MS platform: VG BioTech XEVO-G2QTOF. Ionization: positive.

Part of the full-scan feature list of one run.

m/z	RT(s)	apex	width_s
255.204	387	3.4e2	3
409.134	387	3.2e2	3
608.296	387	1.6e2	7
1111.470	387	1.5e2	3
223.171	387	1.4e2	5
288.234	387	1.4e2	4
423.292	388	3.7e2	5
408.302	388	2.3e2	5
424.286	388	1.9e2	3
535.292	388	4.6e2	5
437.265	388	1.6e2	5
161.131	388	1.5e2	4
127.038	388	3.5e2	4
467.236	388	2.1e2	2
837.419	388	2.0e2	2
253.195	388	1.4e2	2
545.271	388	1.4e2	5
285.275	388	1.3e2	3
224.164	388	1.3e2	5
706.348	389	4.9e2	5
285.218	389	2.6e2	5
409.311	389	1.6e2	6
154.988	389	1.4e2	6
255.199	389	1.4e2	3
765.386	389	4.4e2	1
183.101	389	3.1e2	4
803.330	389	2.7e2	2
421.276	389	2.5e2	5
149.132	389	2.3e2	9
527.235	389	2.3e2	7
458.291	389	2.2e2	4
255.210	389	1.9e2	5
139.111	389	1.8e2	10
608.284	389	1.8e2	5
708.373	389	1.6e2	10
423.303	389	1.5e2	6
765.358	390	4.5e2	3
707.354	390	3.6e2	7
782.389	390	3.0e2	4
588.348	390	2.8e2	5
691.361	390	2.7e2	6
459.308	390	2.3e2	6
153.127	390	2.1e2	6
452.243	390	2.0e2	3
691.388	390	1.9e2	5
691.372	390	3.7e2	6
535.283	390	2.4e2	5
751.386	390	2.4e2	5
171.140	390	2.2e2	6
768.407	390	1.4e2	5
527.245	392	3.9e2	5
171.104	392	2.9e2	6
751.403	392	2.8e2	6
283.162	392	2.4e2	5
487.250	392	2.0e2	4
417.242	392	1.7e2	6
789.343	392	1.6e2	4
455.281	392	1.5e2	9
201.171	392	1.5e2	5
267.174	393	7.6e2	5
525.272	393	5.9e2	5
147.116	393	5.6e2	5
277.217	393	5.5e2	5
311.201	393	4.6e2	5
426.312	393	4.0e2	7
487.272	393	3.6e2	5
301.213	393	2.2e2	6
109.100	393	2.1e2	11
102.013	393	1.8e2	6
535.238	393	1.7e2	7
663.253	393	1.7e2	6
295.221	393	1.6e2	5
158.961	393	4.7e2	34
534.342	393	3.9e2	5
488.301	393	3.5e2	3
661.258	393	3.4e2	3
204.186	393	2.9e2	6
314.138	393	2.8e2	7
143.071	393	2.7e2	3
123.114	393	2.6e2	2
525.215	393	2.0e2	4
262.213	393	2.0e2	4
509.222	393	1.7e2	3
128.950	393	1.5e2	5
283.171	394	6.2e2	7
661.244	394	3.1e2	4
408.297	394	1.7e2	4
135.117	394	1.4e2	4
609.283	394	2.9e2	2
532.327	395	2.8e2	3
553.235	395	1.3e2	3
449.235	395	2.6e2	1
393.172	395	2.6e2	1
706.369	395	1.4e2	7
121.100	396	3.1e2	5
293.201	396	2.4e2	2
90.508	396	2.1e2	3
442.313	396	2.0e2	5
221.185	396	1.9e2	1
169.974	396	1.9e2	5
